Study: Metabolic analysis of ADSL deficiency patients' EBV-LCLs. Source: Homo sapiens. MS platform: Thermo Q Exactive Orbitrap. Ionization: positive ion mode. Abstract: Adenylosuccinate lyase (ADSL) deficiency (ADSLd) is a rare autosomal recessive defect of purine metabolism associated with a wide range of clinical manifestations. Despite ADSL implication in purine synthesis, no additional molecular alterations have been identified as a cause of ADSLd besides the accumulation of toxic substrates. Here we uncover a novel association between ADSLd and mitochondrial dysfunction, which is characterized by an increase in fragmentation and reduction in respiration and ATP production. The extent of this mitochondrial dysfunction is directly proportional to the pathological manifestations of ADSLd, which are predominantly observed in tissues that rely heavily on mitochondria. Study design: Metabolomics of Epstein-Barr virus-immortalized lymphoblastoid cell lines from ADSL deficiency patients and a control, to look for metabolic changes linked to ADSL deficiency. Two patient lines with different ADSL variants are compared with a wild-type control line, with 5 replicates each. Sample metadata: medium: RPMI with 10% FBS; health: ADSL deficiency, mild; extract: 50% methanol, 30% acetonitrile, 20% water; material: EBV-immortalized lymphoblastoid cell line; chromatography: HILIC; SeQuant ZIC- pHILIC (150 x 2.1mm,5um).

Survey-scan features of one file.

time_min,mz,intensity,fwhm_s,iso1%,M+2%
4.85,123.055,1.3e6,44,7,-
4.85,88.076,1.1e6,11,-,-
4.93,150.058,8.4e6,19,6,5
4.93,133.032,1.8e6,20,-,-
4.93,88.076,1.2e6,15,-,-
4.95,83.060,5.9e6,14,-,-
4.95,119.090,1.2e6,11,-,-
5.06,139.050,1.3e6,29,-,-
5.14,101.071,1.2e7,38,-,-
5.20,83.060,5.3e6,5,-,-
5.25,205.097,1.1e6,20,-,-
5.35,83.060,6.3e6,13,-,-
5.35,143.082,4.7e6,18,-,-
5.46,88.076,1.4e6,21,-,-
5.46,114.091,1.1e6,27,-,-
5.48,171.113,8.9e6,15,-,-
5.48,104.071,6.5e6,62,-,-
5.48,166.098,6.0e6,27,-,-
5.48,143.082,5.2e6,10,-,-
5.48,125.071,2.9e6,83,-,-
5.48,146.980,2.6e6,14,-,-
5.48,236.149,1.2e6,22,-,-
5.52,128.954,1.8e6,95,-,-
5.54,88.076,1.2e6,6,-,-
5.54,141.114,1.1e6,85,-,-
5.63,83.060,5.7e6,13,-,-
5.71,171.113,9.0e6,11,-,-
5.71,143.082,4.9e6,15,-,-
5.78,146.980,2.6e6,15,-,-
5.80,83.060,6.0e6,8,-,-
5.82,127.140,1.4e6,6,-,-
5.84,104.071,5.6e6,13,-,-
5.84,166.098,5.5e6,19,-,-
5.84,143.082,4.8e6,15,-,-
5.84,146.980,2.6e6,24,-,-
5.84,189.123,1.3e6,56,10,7
5.86,193.118,3.1e6,18,7,-
5.88,80.131,4.2e6,8,-,-
5.92,171.113,1.1e7,18,-,-
5.97,80.131,1.3e7,8,-,-
5.97,125.130,1.8e6,9,-,-
5.99,116.071,1.1e6,6,-,-
6.05,126.137,1.2e8,19,6,1
6.05,80.131,1.3e7,13,5,-
6.05,194.085,4.9e6,65,-,-
6.05,167.163,3.5e6,19,8,-
6.05,125.130,2.5e6,5,-,-
6.05,88.076,1.4e6,38,-,-
6.05,364.268,1.2e6,20,-,-
6.05,198.124,1.2e6,20,10,9
6.07,190.107,2.6e6,233,8,-
6.11,125.130,2.4e6,10,-,-
6.18,171.113,1.1e7,18,-,-
6.18,166.098,5.6e6,10,-,-
6.18,143.082,4.9e6,13,-,-
6.20,114.092,1.1e6,78,-,-
6.24,194.102,1.1e6,28,7,-
6.26,88.076,1.2e6,10,5,-
6.30,143.082,3.9e6,16,-,-
6.30,70.065,2.2e6,6,-,-
6.32,116.071,2.4e8,8,-,-
6.36,166.098,4.9e6,36,-,-
6.36,170.092,2.1e6,41,-,-
6.41,116.056,1.6e6,10,-,-
6.45,124.087,7.4e6,10,-,-
6.47,116.083,1.8e6,7,-,-
6.49,116.076,1.5e6,24,-,-
6.49,116.036,1.3e6,23,-,-
6.51,70.065,4.9e6,13,8,-
6.53,116.071,5.0e8,14,-,-
6.57,83.060,7.2e6,11,-,-
6.59,88.076,1.4e6,6,-,-
6.62,116.071,6.0e8,5,0,-
6.62,117.074,3.6e7,24,6,1
6.62,70.065,5.9e6,10,-,-
6.62,157.097,4.8e6,28,-,-
6.62,143.082,4.0e6,10,-,-
6.64,171.113,7.4e6,11,-,-
6.64,327.158,6.5e6,16,13,5
6.64,213.098,3.3e6,49,9,-
6.64,125.071,2.0e6,6,-,-
6.68,124.087,8.9e6,6,-,-
6.70,117.068,1.5e6,9,-,-
6.72,116.059,1.5e6,20,-,-
6.74,90.091,1.2e6,13,-,-
6.76,124.087,8.3e6,8,-,-
6.87,166.098,4.5e6,9,-,-
6.95,143.082,4.8e6,18,-,-
6.95,162.112,2.4e6,8,-,-
6.99,713.067,6.8e6,21,9,82
6.99,711.070,6.0e6,21,8,-
6.99,717.061,3.3e6,21,6,42
6.99,709.073,2.9e6,21,6,-
7.12,171.113,5.8e6,10,-,-
7.14,162.112,2.2e7,6,-,-
7.18,166.098,5.4e6,14,-,-
7.20,101.071,1.1e7,8,-,-
7.20,116.071,7.3e6,21,-,-
7.20,83.060,6.7e6,8,-,-
7.20,239.139,3.7e6,168,13,2
7.20,170.092,1.6e6,11,7,-
7.22,333.169,1.8e6,20,12,-
7.24,143.082,1.4e7,23,6,-
7.27,88.076,1.2e6,40,-,-
7.35,171.113,1.1e7,14,-,-
7.35,88.076,1.2e6,5,-,-
7.37,162.112,1.8e8,10,-,-
7.37,122.081,6.0e7,20,4,20
7.37,104.071,9.4e6,26,-,-
7.37,83.060,7.7e6,62,-,-
7.37,166.097,7.5e6,13,-,-
7.37,182.081,6.6e6,19,9,-
7.37,165.114,4.4e6,267,-,-
7.37,136.076,1.4e6,24,11,-
7.37,141.114,1.2e6,23,10,-
7.43,123.085,2.8e6,14,-,-
7.47,162.112,2.5e8,10,-,-
7.47,171.113,1.1e7,25,-,-
7.47,143.082,7.4e6,10,-,-
7.47,166.097,6.5e6,23,-,-
7.47,125.071,3.4e6,25,-,-
7.54,162.106,2.0e6,20,-,-
7.60,163.116,1.8e7,25,7,1
7.60,146.980,2.4e6,30,-,-
7.62,144.982,5.2e6,30,-,-
7.62,143.082,5.0e6,39,-,-
7.64,114.091,1.1e6,16,-,-
7.66,144.102,1.3e6,8,-,-
7.68,124.087,1.0e7,36,-,-
7.68,125.071,2.9e6,13,-,-
7.71,101.071,1.3e7,45,-,-
7.71,88.076,1.3e6,29,5,-
7.81,146.118,4.1e7,24,0,-
7.81,160.133,4.3e6,25,8,-
7.83,147.121,3.2e6,23,3,-
7.94,144.102,4.7e6,19,7,3
7.96,171.113,1.1e7,15,-,-
8.02,104.071,7.8e6,42,-,-
8.02,166.053,3.7e6,9,6,5
8.11,166.053,3.8e6,8,-,-
8.11,88.076,1.1e6,14,-,-
8.13,171.113,1.1e7,9,-,-
8.13,166.098,5.1e6,10,-,-
8.19,114.091,1.1e6,16,-,-
8.26,88.076,1.1e6,5,-,-
8.28,83.060,6.5e6,33,-,-
8.30,166.098,5.1e6,6,-,-
8.30,125.071,2.8e6,49,-,-
8.30,141.114,1.1e6,13,-,-
8.34,124.087,8.8e6,11,-,-
8.36,104.071,7.8e6,5,-,-
8.36,143.082,4.8e6,30,-,-
8.36,146.980,2.6e6,37,-,-
8.36,175.108,1.7e6,18,9,-
8.59,88.076,1.1e6,19,7,-
8.62,141.114,1.1e6,16,-,-
8.72,171.113,1.4e7,36,-,-
8.74,104.071,8.8e6,24,-,-
8.74,128.954,1.9e6,100,-,-
8.76,114.091,1.1e6,8,-,-
8.78,124.087,9.2e6,42,-,-
8.81,166.098,4.7e6,19,-,-
8.83,122.081,2.1e6,40,-,-
8.89,143.082,4.3e6,14,-,-
8.91,165.114,3.2e6,101,-,-
8.91,141.114,1.1e6,40,-,-
8.93,171.113,1.3e7,14,-,-
8.93,146.980,2.7e6,10,-,-
8.93,148.097,1.5e6,116,-,-
8.93,88.076,1.3e6,6,-,-
8.95,104.071,9.6e6,13,-,-
9.00,149.129,1.8e6,8,-,-
9.04,104.071,8.4e6,5,-,-
9.04,143.082,3.9e6,14,-,-
9.06,88.076,1.3e6,8,7,-
9.08,102.055,1.7e6,18,6,-
9.10,120.066,9.7e6,16,4,1
9.10,149.129,2.7e6,11,7,-
9.12,83.060,5.5e6,34,-,-
9.12,88.076,1.6e6,18,6,-
9.14,128.018,1.1e6,6,-,-
9.21,171.113,1.3e7,17,-,-
9.23,190.107,3.1e6,149,-,-
9.23,125.071,2.4e6,30,-,-
9.23,174.087,1.1e6,23,6,-
9.25,124.087,7.8e6,14,-,-
9.25,166.098,4.2e6,19,-,-
9.25,148.004,2.1e6,19,-,-
9.27,126.022,4.1e7,16,2,5
9.27,132.066,9.8e6,5,-,-
9.27,167.049,4.6e6,11,5,10
9.27,146.980,2.9e6,57,-,-
9.27,147.076,2.2e6,12,8,3
9.27,251.037,2.0e6,13,5,11
9.27,172.116,1.2e6,182,6,-
9.35,143.082,3.8e6,8,-,-
9.41,171.113,1.3e7,8,-,-
9.43,132.066,1.1e8,6,4,-
9.43,132.076,2.2e7,4,11,-
9.43,166.098,4.1e6,77,-,-
9.43,90.055,1.2e6,5,-,-
9.46,234.077,1.1e7,50,-,-
9.46,343.153,1.6e6,14,11,5
9.46,250.051,1.4e6,43,10,-
9.50,132.066,1.1e8,6,5,1
9.50,133.069,6.2e6,5,2,-
9.50,445.165,1.2e6,18,-,-
9.52,83.060,5.3e6,5,-,-
9.54,124.087,8.6e6,35,-,-
9.54,106.086,4.9e6,10,4,-
9.54,86.060,1.9e6,18,-,-
9.54,114.091,1.1e6,127,-,-
9.58,132.077,5.0e8,6,-,-
9.58,247.140,1.2e6,14,-,-
9.62,90.055,1.0e7,16,4,-
9.62,133.074,7.8e6,6,-,-
9.62,132.091,2.7e6,6,-,-
9.62,132.118,1.6e6,6,-,-
9.62,132.034,1.4e6,19,-,-
9.62,88.076,1.2e6,15,-,-
9.64,132.094,2.1e6,6,-,-
9.66,263.146,1.7e6,11,-,-
9.66,343.164,1.6e6,18,-,-
9.69,132.077,8.3e8,6,4,-
9.69,133.074,9.1e6,9,4,-
9.69,83.060,5.8e6,13,-,-
9.69,114.066,2.3e6,15,-,-
9.69,154.059,1.9e6,15,-,-
9.71,88.076,1.3e6,11,-,-
9.73,101.071,9.0e6,10,-,-
9.73,132.072,6.5e6,8,-,-
9.75,132.072,6.1e6,15,-,-
9.75,132.070,2.5e6,16,-,-
9.75,132.036,1.4e6,9,-,-
9.75,132.085,1.3e6,8,-,-
9.77,156.077,1.2e7,13,-,-
9.77,129.066,3.0e6,6,-,-
9.79,132.062,2.6e6,10,-,-
9.79,132.117,1.2e6,10,-,-
9.81,258.110,9.6e6,15,9,2
9.83,110.071,2.0e6,13,-,-
9.85,129.066,5.2e6,9,5,-
9.90,156.077,1.7e7,14,7,-
9.90,171.113,1.3e7,14,-,-
9.90,133.080,4.9e6,5,-,-
9.92,110.027,3.7e6,13,-,-
9.94,128.954,1.5e6,37,-,-
10.00,170.058,4.9e6,6,-,-
10.02,147.076,4.3e7,4,-,-
10.05,144.982,7.0e6,158,-,-
10.05,83.060,5.7e6,20,-,-
10.07,146.092,2.8e6,5,-,-
10.07,84.044,2.7e6,5,-,-
10.11,170.058,6.9e6,11,5,-
10.11,148.073,2.1e6,5,-,-
10.11,445.165,2.1e6,25,16,8
10.13,402.128,1.2e6,21,16,-
10.15,146.093,1.1e7,6,-,-
10.15,133.061,3.4e6,5,-,-
10.15,191.040,2.8e6,19,8,-
10.15,147.081,2.7e6,16,-,-
10.17,83.060,6.2e6,30,-,-
10.19,151.048,2.2e6,15,-,-
10.19,147.058,2.1e6,15,17,-
10.19,130.034,1.3e6,7,-,-
10.21,315.127,1.9e6,14,6,-
10.23,147.076,5.6e8,15,0,1
10.23,130.050,3.1e8,15,6,1
10.23,148.080,3.3e7,15,1,-
10.23,169.058,3.0e7,15,5,-
10.23,171.076,3.0e7,16,8,-
10.23,146.093,1.4e7,9,12,-
10.23,84.044,9.0e6,15,6,-
10.23,358.164,5.3e6,12,13,5
10.23,148.073,4.4e6,13,6,-
10.23,185.032,1.5e6,15,-,-
10.23,131.047,1.2e6,15,-,-
10.25,101.071,1.4e7,48,5,-
10.25,152.032,1.4e6,15,-,-
10.25,102.055,1.3e6,16,-,-
10.27,130.035,1.1e6,13,-,-
10.29,133.061,1.6e7,11,5,-
10.32,130.046,1.1e6,6,-,-
10.34,104.071,1.7e7,6,-,-
10.34,234.077,1.6e7,35,8,5
10.34,155.043,1.7e6,10,-,-
10.34,177.025,1.2e6,11,-,-
10.36,124.087,7.7e6,37,8,-
10.36,87.044,2.0e6,5,-,-
10.36,148.097,2.0e6,99,-,-
10.44,104.071,3.9e7,5,-,-
10.44,90.055,5.4e6,11,3,-
10.44,87.044,4.3e6,13,5,-
10.44,139.018,1.2e6,23,-,-
10.49,86.060,3.9e6,15,5,-
10.49,128.954,1.1e6,9,-,-
10.51,105.074,1.9e6,8,-,-
10.53,165.114,2.5e6,48,-,-
10.57,144.982,7.9e6,15,5,47
10.57,348.070,4.4e6,14,10,-
10.57,315.158,2.2e6,20,11,-
10.59,118.086,1.5e7,212,-,-
10.59,156.077,4.0e6,23,-,-
10.59,106.050,1.5e6,5,-,-
10.59,76.039,1.3e6,6,-,-
10.59,88.076,1.1e6,18,-,-
10.61,84.044,2.3e6,5,-,-
10.65,148.060,2.5e8,5,-,-
10.65,308.091,1.0e8,13,11,4
10.65,330.073,1.0e7,13,11,5
10.65,76.039,1.5e6,11,-,-
10.65,179.049,1.2e6,15,-,-
10.65,123.055,1.2e6,6,-,-
10.67,519.179,2.3e6,10,23,7
10.67,106.050,2.2e6,7,3,-
10.70,212.095,1.1e8,34,7,5
10.70,171.113,1.1e7,7,-,-
10.70,83.060,6.8e6,9,-,-
10.70,148.052,1.1e6,11,-,-
10.72,102.055,1.2e7,11,5,-
10.72,171.076,8.6e6,12,8,-
10.72,84.044,7.5e6,11,5,-
10.72,194.085,6.2e6,39,9,5
10.74,148.060,3.7e8,9,6,1
10.74,130.050,7.4e7,12,6,1
10.74,149.058,1.5e6,12,-,-
10.76,664.116,9.1e6,14,28,6
10.78,171.113,1.1e7,5,-,-
10.78,332.562,3.8e6,14,24,-
10.78,136.062,2.5e6,20,-,-
10.78,359.148,1.8e6,12,-,-
10.78,148.042,1.6e6,6,-,-
10.78,192.024,1.5e6,15,-,-
10.80,118.061,1.4e7,11,3,2
10.80,124.087,6.6e6,13,-,-
10.80,83.060,6.2e6,31,-,-
10.80,123.055,4.0e6,24,6,-
10.80,166.098,2.9e6,18,-,-
10.82,104.071,1.3e7,16,-,-
10.82,101.071,9.1e6,97,-,-
10.82,189.123,3.5e6,120,-,-
10.82,146.980,2.8e6,37,-,-
10.82,88.076,1.2e6,23,-,-
10.84,361.183,1.6e6,9,17,-
10.90,445.165,1.4e6,11,15,11
10.93,250.051,2.2e6,16,-,-
10.93,148.097,1.6e6,29,7,-
10.95,124.087,6.0e6,5,-,-
11.01,178.009,1.1e6,10,-,-
11.03,176.103,1.5e6,11,-,-
11.05,134.045,1.2e7,10,5,-
11.05,144.982,4.9e6,11,-,-
11.07,395.161,6.0e6,14,16,-
11.09,156.042,3.4e6,14,-,-
11.09,427.106,3.2e6,11,14,-
11.09,339.108,1.9e6,10,-,-
11.11,184.073,1.2e9,14,5,1
11.11,367.139,3.6e7,10,11,2
11.11,262.051,2.7e7,18,4,3
11.11,118.086,8.5e6,10,-,-
11.11,120.102,2.0e6,5,-,-
11.13,206.055,2.2e7,18,5,-
11.13,578.227,3.3e6,10,18,-
11.13,550.206,2.0e6,8,10,-
11.16,184.067,9.6e6,11,-,-
11.16,184.082,7.2e6,15,-,-
11.16,125.000,2.6e6,14,-,-
11.16,284.033,1.4e6,19,-,-
11.18,389.121,5.3e6,10,11,-
11.18,184.097,3.7e6,6,-,-
11.18,184.084,3.4e6,14,-,-
11.18,139.018,1.5e6,26,-,-
11.18,184.087,1.2e6,15,-,-
11.20,184.047,3.4e6,15,-,-
11.20,600.208,1.4e6,9,-,-
11.22,184.049,2.1e6,14,-,-
11.22,628.230,1.3e6,6,21,-
11.24,417.143,4.7e6,11,14,-
11.30,445.165,3.4e6,11,17,10
11.32,234.077,2.0e7,42,8,4
11.37,171.113,8.6e6,14,-,-
11.37,104.071,7.3e6,42,-,-
11.39,250.051,2.3e6,40,9,10
11.49,171.113,9.8e6,5,-,-
11.51,144.982,7.4e6,89,-,-
11.51,124.087,6.2e6,237,-,-
11.51,166.098,3.4e6,6,-,-
11.51,146.980,3.3e6,24,5,-
11.51,165.114,2.5e6,19,-,-
11.51,128.954,1.8e6,35,-,-
11.51,125.071,1.8e6,249,-,-
11.68,171.113,9.1e6,16,-,-
11.68,399.145,6.9e6,14,16,3
11.68,74.096,3.4e6,16,5,-
11.68,143.082,2.8e6,10,-,-
11.68,165.114,2.2e6,48,-,-
11.68,148.097,1.8e6,277,-,-
11.68,625.115,1.2e6,10,18,-
11.68,216.066,1.1e6,40,-,-
11.70,608.089,3.2e6,10,20,6
